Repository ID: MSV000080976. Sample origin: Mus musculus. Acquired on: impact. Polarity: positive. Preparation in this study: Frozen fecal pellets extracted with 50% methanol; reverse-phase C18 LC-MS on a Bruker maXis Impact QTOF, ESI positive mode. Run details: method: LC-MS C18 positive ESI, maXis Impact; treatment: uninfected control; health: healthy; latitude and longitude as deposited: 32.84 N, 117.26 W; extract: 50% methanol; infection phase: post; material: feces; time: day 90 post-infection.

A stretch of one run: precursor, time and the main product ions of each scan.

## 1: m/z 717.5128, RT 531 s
> 70 %: 117.095 117.058. 30–70 %: 714.990 714.473 680.425 679.425 659.441 621.382 564.347 563.344 505.297 447.253 389.216 175.135 157.126 115.080 99.084 87.048.

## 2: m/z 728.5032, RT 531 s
> 70 %: 117.095. 30–70 %: 447.293 389.252 233.177 186.127 175.135 87.048. 10–30 %: 699.983 699.473 621.416 505.333 505.301 389.220 157.127 157.106 115.080 108.090 99.084.

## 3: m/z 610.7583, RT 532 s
> 70 %: 505.331 447.296 437.234 389.250 233.177 175.137 157.127 117.094 115.080. 30–70 %: 609.028 429.281 349.190 188.108 177.115 133.088 108.090 99.088 87.047.

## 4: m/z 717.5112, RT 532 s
> 70 %: 679.423 563.341 447.259 389.217 117.096. 30–70 %: 621.385 505.300 389.256 233.175 175.137 157.127 117.057 115.080 99.085. 10–30 %: 715.476 680.434 564.342 137.111.

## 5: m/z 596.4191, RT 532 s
> 70 %: 133.090 117.094. 30–70 %: 567.332 553.294 451.249 447.290 393.209 389.249 371.235 363.163 313.201 177.116 175.134 142.944 115.078 108.085 99.085 87.050.

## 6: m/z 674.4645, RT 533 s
> 70 %: 671.461 670.958. 10–30 %: 672.739 672.397 671.963 615.068 175.137 157.126 117.094 99.083 89.065 87.049. ≤ 10 %: 670.459 641.439 619.749 619.418 614.741 115.079.

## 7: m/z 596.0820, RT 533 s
> 70 %: 389.251 117.094. 30–70 %: 567.337 509.291 505.332 451.253 447.294 393.210 371.234 349.186 313.201 233.178 175.133 157.124 142.941 133.090 115.089 99.085.

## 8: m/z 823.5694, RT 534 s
> 70 %: 175.136 117.096 108.090. 30–70 %: 585.413 505.337 347.168 233.177 186.127 157.126 115.079 103.042 99.085. 10–30 %: 822.006 621.419 389.251 313.198 191.094 133.090.

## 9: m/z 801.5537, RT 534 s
> 70 %: 117.095. 30–70 %: 233.177 175.137 157.125 115.078. 10–30 %: 767.490 709.435 621.423 505.339 477.270 447.299 389.256 313.201 186.127 166.135 159.140 99.085 87.048.

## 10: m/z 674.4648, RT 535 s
> 70 %: 670.956. 30–70 %: 672.741 672.413 671.457. 10–30 %: 671.972 671.751 641.936 619.420 615.085 614.747 233.177 175.136 133.089 117.094 115.080 99.084 89.065 87.049.

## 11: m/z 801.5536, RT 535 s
> 70 %: 175.137 117.094. 30–70 %: 767.482 621.410 563.370 477.262 447.296 389.251 331.217 233.178 157.127 157.107 133.090 115.078 108.091 103.043 99.084 87.049.

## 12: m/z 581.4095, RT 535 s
> 70 %: 299.141. 10–30 %: 117.094. ≤ 10 %: 523.311 505.334 447.296 421.237 407.224 389.251 349.184 331.206 313.198 300.143 286.132 175.135 133.089 115.086 95.089 87.049.

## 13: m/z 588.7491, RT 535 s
> 70 %: 299.141. 30–70 %: 300.145. 10–30 %: 586.712 586.377 586.042 447.286. ≤ 10 %: 534.336 505.329 389.252 349.188 331.212 301.154 233.178 177.133 175.134 144.080 117.096 115.081.

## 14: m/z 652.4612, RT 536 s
> 70 %: 649.750 649.417. 30–70 %: 650.423 650.086. 10–30 %: 650.758 177.116 133.090 117.095. ≤ 10 %: 648.940 590.402 505.329 447.287 264.272 186.079 115.079 99.084 89.064 87.049.

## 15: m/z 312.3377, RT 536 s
> 70 %: 88.080. 30–70 %: 121.033. 10–30 %: 150.059.

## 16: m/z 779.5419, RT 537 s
> 70 %: 175.136 117.095. 30–70 %: 607.366 505.334 447.295 375.204 233.176 137.111 115.079 108.090 103.043 87.049. 10–30 %: 750.509 723.445 722.477 722.133 563.379 166.131.

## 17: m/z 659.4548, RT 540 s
> 70 %: 117.093. 30–70 %: 657.730 657.470 657.407 655.397 605.081 563.374 525.297 505.332 447.297 389.253 175.134 133.089 115.081 108.090 89.065. 10–30 %: 233.179 87.048.

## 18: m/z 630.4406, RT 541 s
> 70 %: 175.137 117.095. 30–70 %: 628.646 628.405 627.463 627.404 611.360 563.384 553.317 505.332 447.296 389.256 355.072 331.105 233.175 115.079 99.083 87.047.

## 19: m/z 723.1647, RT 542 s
> 70 %: 721.488. 30–70 %: 175.134 133.089 117.094. 10–30 %: 721.434 721.108 720.990 720.491 668.446 668.114 664.127 663.771 642.425 393.207 157.124 99.087 89.066 87.049.

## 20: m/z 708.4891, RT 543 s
> 70 %: 706.968 706.468. 10–30 %: 670.955 670.454 654.083 653.431 649.436 649.097 648.764 405.247 389.241 175.136 157.127 133.090 117.095 115.077 99.084 89.065.

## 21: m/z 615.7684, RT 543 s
> 70 %: 357.070 356.074 355.073. 30–70 %: 447.295 393.209 373.100 360.033 358.068 287.010 286.014 285.010 225.062 223.066 117.095. 10–30 %: 389.251 371.101 175.136 89.063.

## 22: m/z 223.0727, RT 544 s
> 70 %: 209.014. 30–70 %: 207.035. 10–30 %: 191.002 155.978 132.963. ≤ 10 %: 208.032 169.041.

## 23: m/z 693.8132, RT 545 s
> 70 %: 133.090 117.095 99.085. 30–70 %: 692.092 691.478 681.440 639.430 634.426 634.089 505.340 461.281 447.290 349.190 177.116 175.135 157.125 115.080 108.091.

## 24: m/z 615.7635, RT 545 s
> 70 %: 357.069 175.136 117.098. 30–70 %: 567.339 563.367 505.331 447.293 418.257 393.208 389.249 371.239 356.069 355.072 313.203 287.008 177.116 157.126 99.085.

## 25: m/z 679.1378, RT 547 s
> 70 %: 676.431 133.090. 30–70 %: 677.421 676.187 676.088 624.087 597.339 505.320 447.291 389.250 233.179 177.114 175.137 157.127 117.094 115.080 99.084 87.049.

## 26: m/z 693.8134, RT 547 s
> 70 %: 691.748 691.442 144.081 133.089 117.094. 30–70 %: 692.094 690.779 639.749 634.430 505.326 447.297 389.251 175.135 166.092 157.127 115.078 103.041 89.063.

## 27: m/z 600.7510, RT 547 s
> 70 %: 598.399 117.094. 30–70 %: 598.909 447.296 389.251 175.139 115.089 99.086 87.049. 10–30 %: 598.527 597.523 597.456 596.368 523.310 505.335 369.312 157.126 133.091.

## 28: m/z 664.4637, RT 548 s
> 70 %: 661.413 117.095. 30–70 %: 661.745 609.747 609.420 505.333 447.284 389.251 349.190 233.178 177.114 175.134 157.127 133.089 115.079 99.084 89.065 87.050.

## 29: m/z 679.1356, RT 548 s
> 70 %: 676.439 175.140 133.089 117.094 115.082. 30–70 %: 677.403 676.185 624.426 563.382 447.295 389.253 331.207 233.177 186.127 177.115 157.125 99.085 87.048.

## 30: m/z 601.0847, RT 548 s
> 70 %: 598.900 598.404 389.252 115.091. 30–70 %: 599.423 505.338 447.293 349.184 313.201 175.138 133.092 117.096 103.043 87.048 81.036. 10–30 %: 563.383 465.271 351.301.

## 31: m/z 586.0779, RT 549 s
> 70 %: 299.142. 30–70 %: 301.155. 10–30 %: 300.143 286.133. ≤ 10 %: 584.372 537.326 479.283 447.294 389.251 363.196 313.202 302.161 288.147 175.136 159.119 117.096 115.081 87.049.

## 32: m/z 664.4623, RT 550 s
> 70 %: 661.418 609.746 175.134 133.090 117.095 87.049. 30–70 %: 662.423 655.389 609.417 563.376 505.330 447.296 389.251 371.244 233.178 177.118 157.126 99.085.

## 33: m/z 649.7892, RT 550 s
> 70 %: 647.420 646.734 175.138 133.089 117.095. 30–70 %: 647.078 535.335 505.321 463.290 447.294 405.248 393.211 389.257 233.176 144.081 115.079 99.083 87.048.

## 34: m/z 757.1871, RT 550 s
> 70 %: 117.094. 30–70 %: 754.132 728.997 728.508 703.450 703.123 702.796 697.807 653.410 505.326 467.309 175.135 166.092 157.126 144.081 133.088 99.084 87.048.

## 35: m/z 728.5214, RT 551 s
> 70 %: 505.335 447.294 175.136 117.094. 30–70 %: 679.456 621.420 563.375 389.251 331.211 233.179 157.127 115.079 108.090 99.084. 10–30 %: 680.470 157.107 89.064 87.048.

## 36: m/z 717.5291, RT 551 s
> 70 %: 505.336 447.293 389.252 117.094. 30–70 %: 679.461 621.416 563.381 175.138 157.125 115.079. 10–30 %: 564.384 506.338 331.212 313.201 233.176 186.128 157.108 99.085.

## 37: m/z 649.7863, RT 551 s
> 70 %: 117.094. 30–70 %: 647.424 611.365 553.319 505.337 389.250 233.179 177.117 175.137 157.126 157.112 133.089 115.079 89.064 87.049. 10–30 %: 647.757 647.074 646.742.

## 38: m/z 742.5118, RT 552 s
> 70 %: 688.445 682.797 599.432 505.343 447.295 177.116 175.138 157.127 133.090 117.096. 30–70 %: 739.800 688.790 688.116 683.124 563.379 389.252 115.079 99.082.

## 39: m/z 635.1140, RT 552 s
> 70 %: 632.410 632.160 631.905. 30–70 %: 633.152 632.663 447.299 389.248 175.136 133.092 117.094 99.083. 10–30 %: 632.737 632.064 567.346 563.376 393.211 115.079 87.049.

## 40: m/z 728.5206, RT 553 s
> 70 %: 447.296 175.136 117.095. 30–70 %: 726.795 679.459 673.441 668.117 621.420 563.376 505.333 389.250 313.203 233.178 157.126 133.090 108.090 99.085 89.065.

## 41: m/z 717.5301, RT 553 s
> 70 %: 713.807 621.419 505.337 447.296 389.253 175.136 117.095. 30–70 %: 714.137 679.459 563.377 448.297 371.241 331.211 233.176 157.125 157.106 99.084. 10–30 %: 714.474.

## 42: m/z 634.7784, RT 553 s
> 70 %: 632.408 632.157 631.907. 30–70 %: 633.152 632.662 509.294 505.334 447.295 393.211 389.254 175.135 157.126 133.089 117.096. 10–30 %: 563.371 451.256 233.178 115.079.

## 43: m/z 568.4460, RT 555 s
> 70 %: 157.104 145.104 133.105 119.089. 30–70 %: 566.368 476.365 209.136 197.135 187.153 185.136 183.121 175.151 173.137 171.121 159.120 147.119 135.120 121.105.

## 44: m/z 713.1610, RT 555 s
> 70 %: 711.430 658.776 505.334 389.251 233.179 175.136 157.124 133.090 117.096. 30–70 %: 697.435 653.433 563.375 447.292 331.209 313.200 144.079 99.083 87.047.

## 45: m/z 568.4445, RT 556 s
> 70 %: 566.369 566.037 476.367 197.136 183.120 171.120 159.120 157.105 145.105 133.105 119.090. 30–70 %: 566.705 477.369 211.150 209.135 185.135 175.151 173.136.

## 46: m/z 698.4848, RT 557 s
> 70 %: 696.470 696.214 117.095. 30–70 %: 696.109 695.974 695.449 643.436 637.413 447.286 405.246 391.231 177.115 175.137 157.126 133.089 115.078 99.086 89.064.

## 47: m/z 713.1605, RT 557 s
> 70 %: 117.095. 30–70 %: 710.793 698.122 658.768 621.414 563.372 447.289 389.251 175.136 157.124 144.080 133.090 115.079 99.085. 10–30 %: 711.469 679.454 505.332 177.116.

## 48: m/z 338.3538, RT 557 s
> 70 %: 135.120 97.105 83.090. 30–70 %: 321.318 156.142 149.136 128.110 121.104 114.094 111.120 111.085 109.104 107.090 100.079 97.070 95.090 93.074. 10–30 %: 142.125.

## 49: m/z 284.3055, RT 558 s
> 70 %: 266.287 84.085. 30–70 %: 69.074. 10–30 %: 238.255 98.102 83.091.

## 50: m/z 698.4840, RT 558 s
> 70 %: 696.223 117.095. 30–70 %: 696.724 696.461 695.976 695.453 177.116 175.136 157.126 133.089 115.081 99.084 87.049. 10–30 %: 696.967 683.455 644.429 607.401 291.220.

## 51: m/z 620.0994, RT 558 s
> 70 %: 540.002. 30–70 %: 563.377 558.018 447.297 389.250 175.136 117.095. 10–30 %: 505.342 483.303 479.284 477.990 475.995 415.970 413.978 393.972 233.180 133.091 115.079.

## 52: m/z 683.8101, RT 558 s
> 70 %: 175.135 133.090 117.094. 30–70 %: 681.442 681.091 680.761 680.455 629.090 628.756 597.337 447.284 439.285 391.233 157.126 115.079 99.083 89.065 87.049.

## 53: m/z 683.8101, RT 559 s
> 70 %: 117.095. 30–70 %: 681.437 680.760 629.758 629.428 629.099 628.768 447.294 433.266 389.253 233.176 177.116 175.136 157.125 133.089 115.081 99.085 87.049.

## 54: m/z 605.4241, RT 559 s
> 70 %: 389.252 117.095. 30–70 %: 603.414 595.375 563.378 551.341 519.333 505.331 461.293 447.295 377.219 319.175 313.201 233.178 175.137 157.108 133.088 99.086.

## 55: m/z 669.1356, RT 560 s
> 70 %: 666.088 133.090 117.094. 30–70 %: 667.433 666.753 666.436 505.328 405.245 233.178 177.116 175.136 166.093 157.125 115.080 108.090 99.085 89.065 87.048.

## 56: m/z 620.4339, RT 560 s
> 70 %: 540.007. 30–70 %: 558.014 477.990 447.297 117.095. 10–30 %: 617.407 541.009 475.995 455.990 415.979 413.981 393.969 389.257 331.952 233.180 175.136 157.126 133.089.

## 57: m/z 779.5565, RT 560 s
> 70 %: 776.848 776.512 776.177. 30–70 %: 777.182. 10–30 %: 777.518. ≤ 10 %: 777.846 761.497 722.132 233.177 175.136 117.095.

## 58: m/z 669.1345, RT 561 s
> 70 %: 175.135 117.094 115.078. 30–70 %: 666.758 666.419 666.084 563.371 505.338 447.283 419.262 233.176 177.116 157.126 133.091 108.090 99.085 89.063 87.049.

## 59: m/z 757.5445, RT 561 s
> 70 %: 698.464 117.095. 30–70 %: 698.800 698.130 621.418 563.380 505.335 447.290 389.252 233.178 175.136 133.089. 10–30 %: 679.463 157.125 115.080 108.089 99.084 87.049.

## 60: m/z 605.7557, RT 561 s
> 70 %: 603.417 563.381 505.331 175.137 117.094. 30–70 %: 475.296 461.290 447.291 446.272 417.253 405.213 389.248 347.179 313.197 157.112 133.091 115.080 103.044.
